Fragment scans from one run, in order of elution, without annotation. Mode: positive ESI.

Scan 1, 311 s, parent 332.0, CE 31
mass=297.1;height=999

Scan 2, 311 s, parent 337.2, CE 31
mass=319.3;height=999,mass=305.0;height=667,mass=263.3;height=510,mass=304.3;height=234,mass=320.3;height=227,mass=322.4;height=194,mass=318.3;height=180,mass=291.4;height=174,mass=337.3;height=143,mass=185.0;height=135,mass=277.3;height=109,mass=264.2;height=92,mass=328.1;height=92,mass=293.1;height=88

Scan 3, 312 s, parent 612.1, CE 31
mass=594.6;height=999,mass=565.4;height=959,mass=593.3;height=859,mass=356.1;height=445,mass=355.0;height=407,mass=578.5;height=392,mass=595.6;height=374,mass=579.3;height=356,mass=580.3;height=352,mass=566.4;height=346,mass=431.4;height=305,mass=576.3;height=286,mass=550.5;height=232,mass=581.4;height=231

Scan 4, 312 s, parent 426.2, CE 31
mass=373.2;height=999,mass=355.3;height=207,mass=391.1;height=119,mass=380.9;height=96,mass=390.4;height=56,mass=393.2;height=40,mass=383.1;height=39

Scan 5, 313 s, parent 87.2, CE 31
mass=55.1;height=999,mass=69.2;height=606,mass=57.1;height=134

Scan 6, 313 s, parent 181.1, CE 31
mass=134.1;height=999,mass=133.1;height=570,mass=135.1;height=231,mass=116.1;height=92,mass=163.1;height=50,mass=132.3;height=49,mass=162.0;height=43

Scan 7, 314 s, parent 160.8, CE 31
mass=129.1;height=999,mass=143.0;height=250,mass=128.1;height=249,mass=117.1;height=229,mass=133.1;height=182,mass=142.0;height=117,mass=118.1;height=75,mass=132.1;height=59,mass=114.0;height=52,mass=119.2;height=41,mass=115.1;height=32

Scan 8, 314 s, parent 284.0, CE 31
mass=265.2;height=999,mass=249.1;height=488,mass=251.1;height=428,mass=266.1;height=427,mass=267.1;height=251,mass=247.2;height=215,mass=252.1;height=195,mass=237.1;height=192,mass=223.1;height=152,mass=255.0;height=109,mass=250.4;height=96,mass=239.1;height=93,mass=149.1;height=80,mass=227.0;height=78

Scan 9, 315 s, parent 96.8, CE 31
mass=79.2;height=999,mass=69.1;height=995,mass=55.2;height=688,mass=67.2;height=332,mass=78.1;height=63

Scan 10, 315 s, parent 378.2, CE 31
mass=360.9;height=999,mass=145.0;height=293,mass=289.0;height=273,mass=216.8;height=161,mass=288.4;height=60

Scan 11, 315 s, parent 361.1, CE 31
mass=361.2;height=999,mass=343.3;height=219,mass=352.8;height=189,mass=289.0;height=187,mass=272.0;height=153,mass=204.5;height=134,mass=330.5;height=125,mass=257.3;height=122,mass=271.1;height=112,mass=341.8;height=109,mass=332.2;height=102,mass=319.1;height=101,mass=270.1;height=100,mass=317.1;height=94

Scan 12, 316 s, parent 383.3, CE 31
mass=383.4;height=999,mass=364.9;height=706,mass=312.3;height=245,mass=311.4;height=245,mass=317.4;height=203,mass=145.0;height=132,mass=366.4;height=90,mass=270.2;height=79,mass=325.0;height=78,mass=310.1;height=77,mass=250.0;height=74,mass=365.6;height=73,mass=337.2;height=71,mass=147.3;height=70

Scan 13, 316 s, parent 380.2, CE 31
mass=362.0;height=999,mass=290.1;height=201,mass=361.2;height=122,mass=289.3;height=106,mass=145.1;height=104,mass=216.8;height=76,mass=146.0;height=71,mass=362.9;height=66,mass=217.8;height=60

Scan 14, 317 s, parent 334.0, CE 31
mass=301.1;height=999,mass=315.2;height=871,mass=273.0;height=670,mass=302.1;height=628,mass=287.1;height=579,mass=316.3;height=524,mass=262.6;height=511,mass=303.1;height=425,mass=305.1;height=363,mass=276.8;height=330,mass=334.4;height=326,mass=283.0;height=307,mass=318.8;height=301,mass=288.2;height=272

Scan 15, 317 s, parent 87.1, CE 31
mass=55.1;height=999,mass=69.2;height=655,mass=57.1;height=92

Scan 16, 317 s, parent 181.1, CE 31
mass=134.1;height=999,mass=133.1;height=608,mass=135.1;height=241,mass=116.2;height=77,mass=163.1;height=62,mass=132.1;height=43,mass=162.0;height=43,mass=149.0;height=39

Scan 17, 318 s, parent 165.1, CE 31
mass=133.0;height=999,mass=132.0;height=163,mass=134.0;height=56

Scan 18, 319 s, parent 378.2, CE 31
mass=360.9;height=999,mass=289.0;height=294,mass=145.0;height=228,mass=216.6;height=143,mass=288.4;height=55,mass=144.4;height=35

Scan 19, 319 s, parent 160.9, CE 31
mass=129.0;height=999,mass=143.0;height=157,mass=117.1;height=140,mass=128.0;height=133,mass=142.0;height=75,mass=133.1;height=59,mass=114.2;height=37,mass=118.1;height=33,mass=144.1;height=33,mass=119.1;height=31

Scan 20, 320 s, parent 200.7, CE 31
mass=154.1;height=999,mass=183.0;height=519,mass=143.1;height=506,mass=169.2;height=436,mass=182.0;height=278,mass=168.0;height=263,mass=155.1;height=131,mass=164.2;height=94,mass=111.1;height=81,mass=159.1;height=78,mass=173.1;height=73,mass=157.1;height=67,mass=129.0;height=61,mass=172.1;height=55

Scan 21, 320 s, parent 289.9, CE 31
mass=273.1;height=999,mass=272.2;height=204,mass=271.2;height=157,mass=257.0;height=129,mass=215.0;height=52,mass=243.3;height=52,mass=229.0;height=49,mass=261.0;height=46,mass=228.0;height=43,mass=244.1;height=43,mass=247.2;height=42,mass=258.1;height=42,mass=221.0;height=40

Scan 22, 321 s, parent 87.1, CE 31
mass=55.1;height=999,mass=69.1;height=590,mass=57.2;height=115

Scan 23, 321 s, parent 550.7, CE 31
mass=550.7;height=999,mass=298.4;height=216,mass=299.5;height=35,mass=296.4;height=10

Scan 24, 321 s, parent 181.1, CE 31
mass=134.1;height=999,mass=133.2;height=618,mass=135.1;height=209,mass=163.1;height=111,mass=149.0;height=84,mass=132.3;height=46,mass=162.0;height=45,mass=116.2;height=38

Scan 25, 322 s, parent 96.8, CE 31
mass=55.1;height=999,mass=69.1;height=930,mass=79.1;height=919,mass=65.0;height=332

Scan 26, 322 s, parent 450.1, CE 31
mass=432.9;height=999,mass=289.0;height=356,mass=145.0;height=228,mass=216.7;height=143,mass=361.0;height=72,mass=288.4;height=66

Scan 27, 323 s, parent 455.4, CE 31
mass=437.0;height=999,mass=455.4;height=456,mass=438.2;height=197,mass=421.9;height=129,mass=383.3;height=121,mass=423.0;height=118,mass=408.2;height=71,mass=292.0;height=68,mass=313.4;height=63,mass=439.9;height=54,mass=384.6;height=47,mass=292.8;height=47,mass=235.1;height=47,mass=336.4;height=46

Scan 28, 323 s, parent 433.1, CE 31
mass=414.4;height=999,mass=372.3;height=988,mass=360.4;height=891,mass=145.0;height=839,mass=401.4;height=742,mass=373.1;height=704,mass=415.3;height=584,mass=395.4;height=478,mass=289.2;height=460,mass=272.8;height=422,mass=387.4;height=416,mass=402.2;height=385,mass=390.0;height=380,mass=404.3;height=339

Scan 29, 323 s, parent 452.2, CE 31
mass=434.0;height=999,mass=289.9;height=211,mass=433.3;height=148,mass=289.0;height=110,mass=145.0;height=106,mass=435.0;height=101,mass=146.0;height=48,mass=362.0;height=47,mass=216.5;height=45,mass=217.8;height=36,mass=217.2;height=35

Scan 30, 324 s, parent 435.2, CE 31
mass=405.9;height=999,mass=414.9;height=921,mass=417.5;height=894,mass=360.4;height=837,mass=418.5;height=724,mass=391.5;height=704,mass=389.0;height=695,mass=415.9;height=643,mass=388.1;height=575,mass=416.7;height=545,mass=361.2;height=532,mass=427.1;height=530,mass=390.4;height=511,mass=403.1;height=487

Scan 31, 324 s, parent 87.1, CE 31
mass=55.1;height=999,mass=69.1;height=554,mass=57.1;height=73

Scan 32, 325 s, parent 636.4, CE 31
mass=618.4;height=999,mass=603.4;height=578,mass=617.5;height=330,mass=600.5;height=236,mass=563.3;height=198,mass=579.4;height=178,mass=604.4;height=145,mass=636.7;height=141,mass=575.1;height=133,mass=616.9;height=128,mass=619.3;height=122,mass=331.3;height=109,mass=605.5;height=100,mass=516.3;height=92

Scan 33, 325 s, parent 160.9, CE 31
mass=129.0;height=999,mass=143.0;height=177,mass=128.0;height=147,mass=117.1;height=112,mass=142.1;height=73,mass=144.2;height=39,mass=118.2;height=38,mass=133.1;height=35

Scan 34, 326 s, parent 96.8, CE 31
mass=79.2;height=999,mass=69.1;height=353,mass=55.1;height=286,mass=68.1;height=96

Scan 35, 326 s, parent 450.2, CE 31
mass=433.0;height=999,mass=289.0;height=399,mass=145.0;height=239,mass=216.7;height=136,mass=432.4;height=131,mass=360.9;height=87,mass=288.3;height=62,mass=216.1;height=32

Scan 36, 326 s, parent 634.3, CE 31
mass=617.1;height=999,mass=291.2;height=49,mass=573.1;height=39,mass=601.4;height=37,mass=335.2;height=35,mass=491.2;height=32

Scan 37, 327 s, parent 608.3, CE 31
mass=590.3;height=999,mass=591.2;height=884,mass=589.5;height=552,mass=606.6;height=239,mass=575.3;height=201,mass=577.3;height=132,mass=557.7;height=112,mass=267.3;height=99,mass=559.5;height=97,mass=573.4;height=85,mass=547.1;height=84,mass=576.3;height=77,mass=551.4;height=69,mass=407.1;height=54

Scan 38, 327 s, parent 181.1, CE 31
mass=134.1;height=999,mass=133.2;height=649,mass=135.1;height=219,mass=163.1;height=73,mass=149.0;height=66,mass=132.2;height=38,mass=162.0;height=38

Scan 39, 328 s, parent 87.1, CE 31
mass=55.2;height=999,mass=69.2;height=522,mass=57.1;height=88

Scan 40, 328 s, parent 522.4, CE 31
mass=505.0;height=999,mass=289.0;height=477,mass=504.2;height=148,mass=216.8;height=145,mass=433.0;height=128,mass=361.0;height=122,mass=288.4;height=79,mass=215.8;height=30

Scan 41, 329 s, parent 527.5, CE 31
mass=509.1;height=999,mass=481.1;height=436,mass=527.4;height=250,mass=287.0;height=174,mass=327.4;height=108,mass=442.4;height=93,mass=433.1;height=87,mass=510.1;height=80,mass=290.7;height=74,mass=292.0;height=70,mass=292.8;height=67,mass=493.1;height=60,mass=482.2;height=57,mass=455.7;height=46

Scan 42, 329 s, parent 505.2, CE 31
mass=473.2;height=999,mass=487.2;height=465,mass=488.2;height=397,mass=431.4;height=373,mass=482.3;height=308,mass=421.2;height=274,mass=209.0;height=209,mass=481.5;height=197,mass=445.2;height=187,mass=447.4;height=167,mass=448.2;height=164,mass=459.8;height=157,mass=213.4;height=144,mass=299.4;height=142

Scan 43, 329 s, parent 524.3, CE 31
mass=506.1;height=999,mass=505.4;height=226,mass=289.9;height=216,mass=289.0;height=174,mass=507.2;height=125,mass=361.8;height=108,mass=434.0;height=97,mass=216.6;height=93,mass=217.7;height=60,mass=288.4;height=51,mass=433.1;height=42,mass=360.6;height=36

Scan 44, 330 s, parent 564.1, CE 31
mass=545.6;height=999,mass=208.3;height=750,mass=530.6;height=639,mass=544.4;height=570,mass=517.2;height=537,mass=425.3;height=501,mass=531.5;height=435,mass=435.3;height=389,mass=347.3;height=367,mass=519.2;height=314,mass=505.3;height=296,mass=546.4;height=294,mass=527.5;height=278,mass=321.4;height=256

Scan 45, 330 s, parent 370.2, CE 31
mass=353.3;height=999,mass=243.3;height=911,mass=161.1;height=769,mass=259.2;height=657,mass=203.3;height=546,mass=215.3;height=531,mass=147.2;height=499,mass=257.3;height=473,mass=261.2;height=446,mass=135.2;height=432,mass=287.2;height=394,mass=337.2;height=377,mass=311.0;height=346,mass=233.3;height=344

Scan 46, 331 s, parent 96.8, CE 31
mass=69.2;height=999,mass=79.1;height=344,mass=55.0;height=255,mass=67.9;height=75

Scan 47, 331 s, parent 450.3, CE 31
mass=432.9;height=999,mass=288.9;height=310,mass=361.1;height=178,mass=145.0;height=175,mass=216.7;height=93,mass=417.2;height=64,mass=431.4;height=62,mass=419.3;height=42,mass=216.1;height=35,mass=288.2;height=34,mass=418.2;height=34

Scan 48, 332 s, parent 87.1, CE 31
mass=55.1;height=999,mass=69.2;height=475,mass=57.2;height=98

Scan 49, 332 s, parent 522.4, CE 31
mass=504.9;height=999,mass=288.9;height=409,mass=184.1;height=228,mass=216.7;height=125,mass=360.9;height=98,mass=432.9;height=81,mass=177.1;height=59,mass=504.2;height=54,mass=503.6;height=38

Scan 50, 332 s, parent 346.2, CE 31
mass=329.1;height=999,mass=311.3;height=223,mass=313.0;height=143,mass=285.2;height=56,mass=327.2;height=31

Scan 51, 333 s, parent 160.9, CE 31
mass=129.0;height=999,mass=143.1;height=70,mass=128.0;height=66,mass=142.1;height=42,mass=117.1;height=41

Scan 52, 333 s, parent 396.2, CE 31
mass=363.2;height=999,mass=153.1;height=803,mass=379.4;height=758,mass=378.6;height=468,mass=377.4;height=443,mass=365.3;height=437,mass=321.1;height=356,mass=335.2;height=348,mass=339.2;height=313,mass=364.5;height=310,mass=351.2;height=309,mass=352.7;height=303,mass=269.3;height=279,mass=287.3;height=275

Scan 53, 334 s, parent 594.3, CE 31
mass=577.0;height=999,mass=289.0;height=680,mass=360.9;height=237,mass=432.9;height=235,mass=505.0;height=174,mass=576.4;height=148,mass=216.8;height=136,mass=288.2;height=94,mass=431.9;height=43

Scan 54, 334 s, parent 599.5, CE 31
mass=581.1;height=999,mass=599.5;height=786,mass=339.4;height=533,mass=527.4;height=431,mass=363.3;height=368,mass=589.9;height=336,mass=570.8;height=324,mass=307.7;height=322,mass=582.4;height=243,mass=251.6;height=231,mass=567.3;height=223,mass=563.1;height=215,mass=513.6;height=214,mass=426.4;height=210

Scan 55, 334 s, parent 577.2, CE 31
mass=265.3;height=999,mass=473.4;height=559,mass=544.5;height=538,mass=547.5;height=521,mass=520.3;height=514,mass=559.6;height=513,mass=533.6;height=459,mass=530.3;height=416,mass=558.0;height=407,mass=560.7;height=388,mass=501.1;height=350,mass=545.4;height=333,mass=247.4;height=330,mass=513.9;height=278

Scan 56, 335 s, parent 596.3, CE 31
mass=578.1;height=999,mass=288.9;height=360,mass=577.1;height=275,mass=289.9;height=229,mass=433.9;height=126,mass=506.0;height=103,mass=361.9;height=99,mass=432.9;height=93,mass=361.0;height=90,mass=216.8;height=70,mass=505.0;height=63,mass=360.1;height=36

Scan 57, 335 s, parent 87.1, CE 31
mass=55.1;height=999,mass=69.2;height=537,mass=57.2;height=88

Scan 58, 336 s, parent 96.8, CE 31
mass=69.1;height=999,mass=55.1;height=578,mass=79.0;height=426

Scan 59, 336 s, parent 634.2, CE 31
mass=615.3;height=999,mass=600.8;height=683,mass=601.8;height=583,mass=602.8;height=436,mass=617.3;height=372,mass=605.2;height=365,mass=599.6;height=322,mass=308.5;height=252,mass=613.9;height=240,mass=576.8;height=230,mass=587.1;height=193,mass=569.4;height=183,mass=572.8;height=182,mass=571.6;height=176

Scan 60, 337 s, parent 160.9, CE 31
mass=129.1;height=999,mass=128.2;height=98,mass=143.1;height=97,mass=117.2;height=81,mass=142.1;height=38

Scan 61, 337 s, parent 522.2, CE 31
mass=505.0;height=999,mass=289.0;height=438,mass=504.3;height=152,mass=503.4;height=133,mass=489.3;height=121,mass=432.9;height=113,mass=361.1;height=111,mass=288.3;height=105,mass=216.9;height=77,mass=216.3;height=66,mass=360.3;height=50,mass=461.2;height=41,mass=177.0;height=38,mass=491.5;height=31

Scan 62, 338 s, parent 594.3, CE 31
mass=577.0;height=999,mass=289.0;height=484,mass=361.0;height=173,mass=433.0;height=159,mass=288.3;height=146,mass=561.4;height=123,mass=216.7;height=99,mass=505.1;height=92,mass=575.6;height=65,mass=562.3;height=59,mass=360.2;height=34,mass=504.5;height=33

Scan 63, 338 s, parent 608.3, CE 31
mass=590.2;height=999,mass=589.1;height=235,mass=591.3;height=150,mass=572.5;height=129,mass=575.4;height=122,mass=551.2;height=55,mass=463.3;height=39,mass=267.0;height=38,mass=557.2;height=37,mass=576.5;height=35,mass=577.5;height=32

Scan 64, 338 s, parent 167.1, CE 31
mass=134.9;height=999

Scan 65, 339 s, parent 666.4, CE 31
mass=649.2;height=999,mass=288.9;height=839,mass=432.9;height=298,mass=504.8;height=293,mass=360.9;height=277,mass=577.1;height=135,mass=648.5;height=117,mass=216.8;height=111,mass=431.4;height=52,mass=215.9;height=44,mass=432.2;height=42,mass=576.3;height=35,mass=647.8;height=33

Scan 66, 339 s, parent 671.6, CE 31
mass=653.3;height=999,mass=303.3;height=943,mass=599.6;height=456,mass=638.4;height=401,mass=639.3;height=282,mass=547.4;height=253,mass=621.5;height=245,mass=652.4;height=240,mass=290.9;height=225,mass=370.6;height=210,mass=569.8;height=202,mass=581.0;height=188,mass=607.1;height=179,mass=396.1;height=165

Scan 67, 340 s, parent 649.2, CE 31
mass=647.6;height=999,mass=629.6;height=197,mass=617.4;height=183,mass=616.3;height=161,mass=631.4;height=147,mass=279.3;height=138,mass=321.3;height=109,mass=603.5;height=89,mass=588.9;height=79,mass=605.4;height=78,mass=405.4;height=75,mass=597.8;height=70,mass=573.4;height=66,mass=621.2;height=62

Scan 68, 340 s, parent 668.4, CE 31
mass=650.1;height=999,mass=289.0;height=359,mass=290.1;height=276,mass=649.4;height=175,mass=433.1;height=156,mass=506.1;height=155,mass=361.0;height=154,mass=434.0;height=151,mass=578.0;height=118,mass=505.0;height=117,mass=362.0;height=106,mass=216.8;height=75,mass=288.3;height=66,mass=577.0;height=39

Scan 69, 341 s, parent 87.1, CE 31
mass=55.1;height=999,mass=69.1;height=470,mass=57.1;height=117

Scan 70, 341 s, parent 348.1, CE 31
mass=331.0;height=999

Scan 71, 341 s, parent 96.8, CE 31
mass=69.1;height=999,mass=55.3;height=809,mass=79.1;height=293,mass=97.1;height=120,mass=81.2;height=91

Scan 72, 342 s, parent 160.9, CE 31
mass=129.1;height=999,mass=143.2;height=69,mass=117.1;height=50,mass=128.0;height=45

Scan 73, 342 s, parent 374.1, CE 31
mass=357.3;height=999,mass=339.2;height=357,mass=356.2;height=155,mass=341.2;height=147,mass=343.2;height=83,mass=355.0;height=83,mass=358.9;height=78,mass=342.3;height=66,mass=229.2;height=60,mass=313.2;height=43,mass=365.0;height=39,mass=345.2;height=35,mass=299.2;height=34,mass=314.4;height=32

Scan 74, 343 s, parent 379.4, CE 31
mass=360.9;height=999,mass=361.9;height=234,mass=288.9;height=208,mass=145.1;height=149,mass=347.3;height=116,mass=346.3;height=109,mass=289.8;height=91,mass=217.0;height=78,mass=329.2;height=67,mass=319.1;height=48,mass=216.2;height=44

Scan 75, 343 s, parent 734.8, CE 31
mass=717.4;height=999,mass=715.4;height=946,mass=701.4;height=779,mass=578.5;height=724,mass=702.6;height=699,mass=716.4;height=683,mass=703.6;height=605,mass=675.3;height=501,mass=687.7;height=429,mass=589.5;height=383,mass=704.8;height=359,mass=670.4;height=345,mass=575.4;height=241,mass=683.8;height=241

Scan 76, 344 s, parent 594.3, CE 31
mass=561.4;height=999,mass=577.0;height=878,mass=288.9;height=422,mass=533.3;height=373,mass=562.4;height=151,mass=575.3;height=145,mass=361.0;height=112,mass=433.1;height=99,mass=505.1;height=87,mass=309.4;height=85,mass=550.0;height=75,mass=543.6;height=68,mass=550.7;height=61,mass=534.2;height=61

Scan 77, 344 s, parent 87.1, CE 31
mass=55.1;height=999,mass=69.2;height=559,mass=57.1;height=109,mass=87.2;height=36

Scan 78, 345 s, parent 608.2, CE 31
mass=590.3;height=999,mass=589.4;height=603,mass=591.2;height=204,mass=575.5;height=163,mass=557.3;height=102,mass=547.0;height=56,mass=588.5;height=55,mass=576.5;height=53,mass=558.3;height=48,mass=577.5;height=48,mass=463.2;height=47,mass=574.6;height=41,mass=549.0;height=40,mass=562.8;height=38

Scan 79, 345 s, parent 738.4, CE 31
mass=289.0;height=999,mass=721.1;height=955,mass=432.8;height=639,mass=505.0;height=479,mass=360.9;height=451,mass=288.3;height=250,mass=577.1;height=196,mass=649.1;height=178,mass=720.4;height=161,mass=576.3;height=139,mass=360.0;height=92,mass=503.9;height=71,mass=216.3;height=45,mass=647.7;height=43

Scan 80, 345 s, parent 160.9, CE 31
mass=129.0;height=999,mass=143.0;height=158,mass=128.0;height=108,mass=117.1;height=105,mass=142.1;height=55,mass=133.1;height=37,mass=144.1;height=36

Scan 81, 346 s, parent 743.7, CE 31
mass=725.0;height=999,mass=430.9;height=704,mass=671.5;height=639,mass=508.5;height=373,mass=289.4;height=349,mass=733.0;height=269,mass=601.4;height=252,mass=694.7;height=247,mass=743.7;height=218,mass=726.5;height=203,mass=319.7;height=193,mass=435.3;height=176,mass=711.3;height=159,mass=504.2;height=158

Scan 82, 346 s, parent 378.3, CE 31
mass=360.9;height=999,mass=216.5;height=219,mass=180.9;height=200,mass=347.3;height=188,mass=145.0;height=181,mass=289.1;height=172,mass=359.3;height=125,mass=261.1;height=111,mass=224.6;height=102,mass=334.9;height=86,mass=225.4;height=82,mass=294.2;height=77,mass=345.3;height=74,mass=189.1;height=71

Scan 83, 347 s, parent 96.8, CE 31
mass=79.2;height=999,mass=67.0;height=463,mass=69.1;height=237

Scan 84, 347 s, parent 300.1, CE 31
mass=267.1;height=999,mass=283.0;height=835,mass=271.1;height=469,mass=281.2;height=296,mass=269.1;height=253,mass=284.9;height=236,mass=255.0;height=190,mass=156.4;height=157,mass=253.2;height=110,mass=270.5;height=107,mass=273.1;height=107,mass=272.3;height=102,mass=225.2;height=99,mass=257.1;height=92

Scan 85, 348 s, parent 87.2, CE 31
mass=55.1;height=999,mass=69.1;height=572,mass=57.2;height=118

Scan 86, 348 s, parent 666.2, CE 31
mass=633.5;height=999,mass=647.5;height=849,mass=603.8;height=843,mass=648.4;height=631,mass=604.7;height=625,mass=649.2;height=523,mass=359.2;height=476,mass=655.2;height=439,mass=620.3;height=398,mass=609.4;height=395,mass=385.3;height=352,mass=605.6;height=333,mass=632.8;height=289,mass=634.3;height=282

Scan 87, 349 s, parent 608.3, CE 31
mass=590.3;height=999,mass=591.3;height=824,mass=589.4;height=358,mass=572.5;height=111,mass=559.5;height=92,mass=574.9;height=91,mass=575.7;height=80,mass=577.4;height=59,mass=558.4;height=56,mass=309.2;height=50,mass=557.5;height=41,mass=561.3;height=41,mass=547.5;height=40,mass=340.4;height=37

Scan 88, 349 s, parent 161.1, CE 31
mass=129.0;height=999,mass=117.1;height=36,mass=143.1;height=33,mass=128.2;height=31

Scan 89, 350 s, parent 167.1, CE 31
mass=135.0;height=999,mass=152.9;height=30

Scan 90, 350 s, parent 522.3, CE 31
mass=489.3;height=999,mass=503.5;height=882,mass=504.9;height=824,mass=522.6;height=499,mass=288.8;height=343,mass=461.1;height=271,mass=490.3;height=271,mass=462.3;height=271,mass=504.3;height=265,mass=285.0;height=234,mass=491.3;height=205,mass=477.2;height=159,mass=433.3;height=148,mass=475.3;height=148

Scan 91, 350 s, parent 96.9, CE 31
mass=55.2;height=999,mass=68.8;height=452,mass=79.2;height=448,mass=97.1;height=403,mass=69.4;height=249

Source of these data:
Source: Rattus norvegicus
Instrument: Thermo Q Exactive Orbitrap
Study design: Study of cerebral metabolite pools in rat brain after acute cocaine injection and after withdrawal following repeated cocaine, compared with controls.
Method: positive mode, reversed phase C18-PFP
Material: brain tissue
This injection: chromatography: Reversed phase; ACE Excel 2 C18-PFP (100 x 2.1mm, 2um)
Project: Cocaine administration and withdrawal
